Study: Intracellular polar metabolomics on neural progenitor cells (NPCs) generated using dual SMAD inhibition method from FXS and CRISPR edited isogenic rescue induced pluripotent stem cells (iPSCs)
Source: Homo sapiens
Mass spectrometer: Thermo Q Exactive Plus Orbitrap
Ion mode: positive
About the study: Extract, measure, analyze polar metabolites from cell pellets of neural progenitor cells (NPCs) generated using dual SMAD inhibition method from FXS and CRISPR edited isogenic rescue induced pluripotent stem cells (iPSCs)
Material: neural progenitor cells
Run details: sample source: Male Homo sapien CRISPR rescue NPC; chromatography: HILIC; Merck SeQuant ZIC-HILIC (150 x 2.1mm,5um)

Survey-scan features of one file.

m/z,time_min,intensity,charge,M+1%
347.167,9.35,7.3e4,-,-
168.102,9.35,5.7e4,-,-
164.008,9.37,5.4e5,-,-
205.022,9.37,3.5e5,-,-
589.028,9.37,1.6e5,-,-
232.140,9.37,1.6e5,-,-
532.187,9.37,1.4e5,-,-
587.052,9.37,1.2e5,-,-
163.133,9.37,6.4e4,-,-
424.064,9.40,4.1e5,-,-
246.048,9.40,1.3e5,-,-
400.145,9.40,1.2e5,-,-
565.083,9.40,1.0e5,-,-
210.196,9.40,1.0e5,-,-
210.112,9.40,9.3e4,-,-
730.048,9.40,8.3e4,-,-
104.111,9.40,7.1e4,-,-
177.066,9.40,5.8e4,-,-
127.050,9.40,5.5e4,-,-
136.067,9.42,1.1e5,-,-
212.105,9.42,1.0e5,-,-
277.061,9.42,7.6e4,-,-
422.978,9.44,2.5e5,-,-
230.150,9.44,1.4e5,-,-
302.999,9.44,1.4e5,-,-
258.110,9.44,1.1e5,-,-
492.008,9.44,8.0e4,-,-
329.661,9.44,6.2e4,-,-
97.048,9.44,4.6e4,-,-
198.080,9.47,1.6e5,-,-
545.986,9.47,1.6e5,-,-
184.082,9.47,1.6e5,-,-
214.107,9.47,7.7e4,-,-
87.044,9.47,6.0e4,-,-
195.076,9.47,5.8e4,-,-
114.091,9.49,7.4e5,-,-
165.102,9.49,4.1e5,-,-
299.970,9.49,3.2e5,-,-
379.936,9.49,2.8e5,-,-
502.944,9.49,2.1e5,-,-
212.139,9.49,1.9e5,-,-
209.059,9.49,1.2e5,-,-
400.975,9.49,1.1e5,-,-
222.112,9.49,1.0e5,-,-
178.086,9.49,7.9e4,-,-
186.196,9.49,7.1e4,-,-
160.061,9.49,6.0e4,-,-
144.982,9.52,6.2e5,-,-
146.980,9.52,2.9e5,-,-
275.934,9.52,1.1e5,-,-
182.092,9.52,7.5e4,-,-
457.926,9.52,7.2e4,-,-
177.957,9.52,7.1e4,-,-
324.130,9.52,6.9e4,-,-
263.081,9.52,6.5e4,-,-
175.086,9.52,6.3e4,-,-
237.123,9.52,5.8e4,-,-
316.961,9.52,5.8e4,-,-
203.006,9.54,8.1e5,1,13
459.902,9.54,3.9e5,-,-
263.123,9.54,1.4e5,-,-
176.961,9.54,1.1e5,-,-
256.927,9.54,9.5e4,-,-
519.869,9.54,8.1e4,-,-
373.911,9.54,7.5e4,-,-
213.159,9.54,7.4e4,-,-
233.059,9.54,7.1e4,-,-
335.073,9.56,2.8e5,-,-
357.933,9.56,2.5e5,-,-
414.884,9.56,1.6e5,-,-
259.956,9.56,1.4e5,-,-
277.967,9.56,7.3e4,-,-
150.091,9.56,5.8e4,-,-
336.894,9.59,3.2e5,-,-
218.984,9.59,2.7e5,-,-
300.983,9.59,2.5e5,-,-
109.029,9.59,1.2e5,-,-
439.903,9.59,7.5e4,-,-
244.033,9.59,5.2e4,-,-
416.860,9.61,4.0e5,-,-
91.054,9.61,9.9e4,-,-
112.039,9.61,8.1e4,-,-
438.842,9.61,7.5e4,-,-
91.095,9.61,6.8e4,-,-
220.133,9.61,6.0e4,-,-
222.097,9.61,5.2e4,-,-
262.139,9.61,4.8e4,-,-
267.064,9.63,2.1e5,-,-
81.034,9.63,9.5e4,-,-
278.994,9.63,9.0e4,-,-
476.826,9.63,8.6e4,-,-
176.070,9.63,7.3e4,-,-
320.020,9.63,5.5e4,-,-
88.022,9.66,3.2e5,-,-
134.027,9.66,2.8e5,-,-
462.066,9.66,2.0e5,-,-
164.128,9.66,7.1e4,-,-
243.026,9.66,6.7e4,-,-
146.137,9.66,5.3e4,-,-
319.072,9.68,4.6e5,-,-
170.081,9.68,2.9e5,-,-
316.894,9.68,1.0e5,-,-
170.096,9.68,7.6e4,-,-
155.154,9.68,5.5e4,-,-
239.102,9.71,9.5e4,-,-
119.086,9.71,8.6e4,-,-
188.092,9.73,2.0e5,-,-
482.996,9.73,8.8e4,-,-
145.062,9.73,6.9e4,-,-
203.081,9.73,6.2e4,-,-
126.066,9.73,5.9e4,-,-
112.051,9.75,4.7e5,-,-
389.131,9.75,2.8e5,-,-
160.042,9.75,2.3e5,-,-
396.860,9.75,1.3e5,-,-
138.066,9.75,1.1e5,-,-
219.005,9.75,9.6e4,-,-
132.115,9.75,9.5e4,-,-
154.097,9.75,7.8e4,-,-
221.017,9.75,7.6e4,-,-
456.840,9.75,7.1e4,-,-
268.127,9.75,7.0e4,-,-
124.052,9.75,7.0e4,-,-
266.123,9.75,6.5e4,-,-
270.097,9.75,6.0e4,-,-
190.086,9.75,5.7e4,-,-
147.076,9.78,8.3e5,-,-
195.106,9.78,2.3e5,-,-
136.076,9.78,1.4e5,-,-
273.036,9.78,1.3e5,-,-
268.123,9.78,1.1e5,-,-
104.100,9.78,9.0e4,-,-
118.091,9.78,8.9e4,-,-
165.113,9.78,7.1e4,-,-
103.087,9.78,5.5e4,-,-
72.045,9.80,1.0e5,-,-
461.187,9.80,7.9e4,-,-
163.079,9.80,7.9e4,-,-
268.080,9.80,7.7e4,-,-
120.091,9.80,6.4e4,-,-
73.085,9.80,5.8e4,-,-
207.076,9.80,5.7e4,-,-
177.102,9.83,6.0e5,-,-
176.118,9.83,5.0e5,-,-
213.123,9.83,3.7e5,-,-
212.139,9.83,2.9e5,-,-
276.155,9.83,1.1e5,-,-
258.662,9.83,8.7e4,-,-
217.118,9.83,8.0e4,-,-
198.112,9.83,7.6e4,-,-
205.082,9.83,7.5e4,-,-
220.096,9.83,6.9e4,-,-
105.104,9.85,2.4e5,-,-
179.118,9.85,2.2e5,-,-
303.047,9.85,1.3e5,-,-
156.042,9.85,9.5e4,-,-
230.102,9.85,9.4e4,-,-
241.118,9.85,8.4e4,-,-
89.071,9.85,7.2e4,-,-
118.065,9.85,6.0e4,-,-
206.102,9.87,1.6e5,-,-
136.055,9.87,1.5e5,-,-
252.086,9.87,1.1e5,-,-
181.001,9.87,7.2e4,-,-
111.064,9.87,7.0e4,-,-
766.853,9.87,5.9e4,-,-
118.061,9.90,4.5e5,-,-
725.925,9.90,1.1e5,-,-
212.103,9.90,8.4e4,-,-
104.073,9.90,7.1e4,-,-
217.097,9.90,5.9e4,-,-
104.103,9.92,3.7e5,-,-
212.084,9.92,1.2e5,-,-
118.082,9.92,9.3e4,-,-
584.088,9.94,7.5e5,-,-
97.029,9.94,3.6e5,-,-
222.116,9.94,1.6e5,-,-
567.062,9.94,1.1e5,-,-
233.092,9.94,9.6e4,-,-
208.097,9.94,9.4e4,-,-
298.114,9.94,7.9e4,-,-
219.134,9.94,7.6e4,-,-
149.128,9.94,7.6e4,-,-
627.948,9.97,7.7e5,1,26
546.998,9.97,3.4e5,1,27
105.113,9.97,1.2e5,-,-
347.148,9.97,9.8e4,-,-
258.110,9.97,8.7e4,-,-
150.055,9.97,8.6e4,-,-
94.045,9.97,8.5e4,-,-
213.094,9.97,8.4e4,-,-
271.128,9.97,6.7e4,-,-
214.091,9.99,7.5e5,1,9
205.154,9.99,7.2e5,-,-
262.050,9.99,5.7e5,-,-
141.051,9.99,4.3e5,-,-
166.046,9.99,2.7e5,-,-
567.969,9.99,2.0e5,-,-
136.057,9.99,1.9e5,-,-
551.954,9.99,1.6e5,-,-
586.976,9.99,1.5e5,-,-
830.755,9.99,1.2e5,-,-
553.060,9.99,1.1e5,-,-
250.118,9.99,7.7e4,-,-
190.097,9.99,6.0e4,-,-
366.096,10.02,3.2e5,-,-
176.037,10.02,1.8e5,-,-
214.099,10.02,1.6e5,-,-
139.098,10.02,1.3e5,-,-
191.066,10.02,1.3e5,-,-
212.105,10.02,1.1e5,-,-
226.107,10.02,1.1e5,-,-
73.077,10.02,7.4e4,-,-
192.113,10.02,7.1e4,-,-
220.117,10.02,6.9e4,-,-
253.118,10.02,6.4e4,-,-
100.051,10.04,1.7e5,-,-
532.973,10.04,1.4e5,-,-
319.113,10.04,9.7e4,-,-
545.949,10.04,8.9e4,-,-
137.059,10.06,6.9e5,-,-
348.070,10.06,1.7e5,-,-
135.092,10.06,1.2e5,-,-
165.068,10.06,1.0e5,-,-
119.118,10.06,8.7e4,-,-
173.128,10.06,7.7e4,-,-
185.128,10.06,7.6e4,-,-
155.154,10.06,6.4e4,-,-
712.006,10.09,3.6e5,-,-
711.934,10.09,2.1e5,-,-
136.056,10.09,1.9e5,-,-
136.066,10.09,1.5e5,-,-
134.045,10.09,9.5e4,-,-
538.083,10.09,9.3e4,-,-
178.086,10.09,8.8e4,-,-
131.162,10.09,8.0e4,-,-
183.113,10.11,4.7e5,-,-
232.083,10.11,2.3e5,-,-
988.110,10.11,1.5e5,-,-
210.087,10.11,1.5e5,-,-
830.337,10.11,1.4e5,3,87
204.123,10.11,1.3e5,-,-
119.035,10.11,1.2e5,-,-
225.123,10.11,1.0e5,-,-
268.127,10.11,5.6e4,-,-
823.761,10.13,5.3e5,-,-
706.654,10.13,4.8e5,-,-
766.621,10.13,2.3e5,-,-
987.909,10.13,9.2e4,-,-
205.097,10.13,7.4e4,-,-
119.084,10.13,7.0e4,-,-
144.048,10.16,7.5e5,-,-
766.852,10.16,3.2e5,-,-
78.469,10.16,7.7e4,-,-
126.057,10.16,7.1e4,-,-
81.034,10.16,5.7e4,-,-
766.698,10.18,4.0e5,-,-
744.081,10.18,3.2e5,-,-
618.574,10.18,2.7e5,-,-
766.544,10.18,2.2e5,-,-
824.094,10.18,1.9e5,-,-
225.016,10.18,1.3e5,-,-
98.984,10.18,1.3e5,-,-
243.026,10.18,9.6e4,-,-
213.159,10.18,7.8e4,-,-
823.426,10.21,5.4e5,2,70
705.795,10.21,4.8e5,1,47
766.928,10.21,2.5e5,-,-
127.039,10.21,2.5e5,-,-
823.260,10.21,2.3e5,3,235
830.421,10.21,1.6e5,-,-
78.453,10.21,7.7e4,-,-
109.029,10.21,7.1e4,-,-
427.095,10.23,5.7e5,1,15
618.448,10.23,5.2e5,-,-
263.087,10.23,5.1e5,-,-
241.081,10.23,3.9e5,-,-
712.148,10.23,3.3e5,-,-
88.040,10.23,2.4e5,-,-
824.261,10.23,2.3e5,-,-
245.076,10.23,1.8e5,-,-
426.171,10.23,1.6e5,-,-
830.839,10.23,1.6e5,-,-
136.039,10.23,1.5e5,-,-
157.061,10.23,1.1e5,-,-
988.310,10.23,1.1e5,-,-
76.274,10.23,8.5e4,-,-
79.042,10.23,7.8e4,-,-
102.055,10.25,7.8e5,-,-
269.076,10.25,5.7e5,-,-
830.588,10.25,3.0e5,-,-
408.161,10.25,1.8e5,-,-
366.150,10.25,1.6e5,-,-
368.093,10.25,1.2e5,-,-
223.071,10.25,1.1e5,-,-
210.112,10.25,8.5e4,-,-
392.166,10.25,7.7e4,-,-
425.044,10.25,6.9e4,-,-
203.081,10.25,6.5e4,-,-
343.053,10.28,7.0e5,-,-
766.775,10.28,2.9e5,-,-
830.505,10.28,2.3e5,-,-
277.103,10.28,1.9e5,-,-
195.076,10.28,1.3e5,-,-
165.121,10.28,1.1e5,-,-
210.123,10.28,1.0e5,-,-
136.076,10.28,9.3e4,-,-
196.097,10.28,8.3e4,-,-
85.029,10.28,7.2e4,-,-
124.052,10.28,6.7e4,-,-
94.045,10.28,6.4e4,-,-
112.039,10.28,6.3e4,-,-
712.220,10.30,2.4e5,-,-
91.055,10.30,1.1e5,-,-
139.106,10.30,8.7e4,-,-
681.068,10.30,7.8e4,-,-
75.058,10.30,7.5e4,-,-
118.082,10.32,8.5e4,-,-
149.107,10.32,8.0e4,-,-
250.118,10.32,7.3e4,-,-
170.096,10.32,7.0e4,-,-
712.076,10.35,4.0e5,-,-
906.004,10.35,1.1e5,-,-
180.102,10.35,1.0e5,-,-
144.138,10.35,7.9e4,-,-
244.083,10.35,7.7e4,-,-
156.102,10.35,6.1e4,-,-
404.025,10.37,2.1e5,-,-
130.123,10.37,1.2e5,-,-
290.145,10.37,1.1e5,-,-
174.102,10.37,1.0e5,-,-
245.059,10.37,7.6e4,-,-
178.086,10.37,6.1e4,-,-
767.160,10.40,1.6e5,-,-
336.140,10.40,1.5e5,-,-
206.081,10.40,1.5e5,-,-
291.082,10.40,1.4e5,-,-
147.092,10.40,1.0e5,-,-
746.097,10.40,8.2e4,-,-
161.165,10.40,7.5e4,-,-
150.055,10.40,7.2e4,-,-
158.165,10.40,7.0e4,-,-
134.045,10.42,1.4e5,-,-
277.061,10.42,8.2e4,-,-
207.113,10.42,8.1e4,-,-
194.081,10.42,7.5e4,-,-
105.045,10.42,7.2e4,-,-
222.112,10.42,7.0e4,-,-
114.078,10.42,6.4e4,-,-
152.118,10.44,1.9e5,-,-
163.086,10.44,1.8e5,-,-
191.081,10.44,1.5e5,-,-
395.086,10.44,1.2e5,-,-
192.113,10.44,1.1e5,-,-
268.127,10.44,7.1e4,-,-
195.113,10.47,6.9e5,1,13
250.093,10.47,6.2e5,-,-
182.129,10.47,4.9e5,-,-
194.129,10.47,3.4e5,-,-
151.086,10.47,3.1e5,-,-
484.276,10.47,1.7e5,-,-
162.102,10.47,1.6e5,-,-
78.881,10.47,1.4e5,-,-
197.128,10.47,1.4e5,-,-
118.091,10.47,1.0e5,-,-
134.118,10.47,1.0e5,-,-
193.155,10.47,8.0e4,-,-
73.077,10.47,7.8e4,-,-
167.154,10.47,7.1e4,-,-
118.065,10.47,6.4e4,-,-
198.112,10.47,6.3e4,-,-
177.095,10.47,6.0e4,-,-
220.925,10.47,6.0e4,-,-
188.176,10.49,7.6e5,1,12
78.897,10.49,1.7e5,-,-
78.865,10.49,1.5e5,-,-
221.186,10.49,7.2e4,-,-
214.107,10.49,5.0e4,-,-
78.913,10.51,1.5e5,-,-
340.081,10.51,1.0e5,-,-
703.644,10.54,1.2e5,-,-
142.948,10.54,8.0e4,-,-
101.108,10.54,7.1e4,-,-
203.175,10.56,3.0e5,-,-
167.118,10.56,2.1e5,-,-
193.097,10.56,1.8e5,-,-
332.331,10.56,1.7e5,-,-
705.500,10.56,1.7e5,-,-
713.214,10.56,1.6e5,-,-
701.640,10.56,1.1e5,-,-
707.932,10.56,9.0e4,-,-
252.086,10.56,8.9e4,-,-
190.097,10.56,8.8e4,-,-
179.154,10.56,8.7e4,-,-
119.085,10.56,7.7e4,-,-
178.105,10.56,7.0e4,-,-
815.913,10.56,7.0e4,3,129
300.983,10.56,6.2e4,-,-
132.150,10.56,5.3e4,-,-
993.904,10.59,5.7e5,-,-
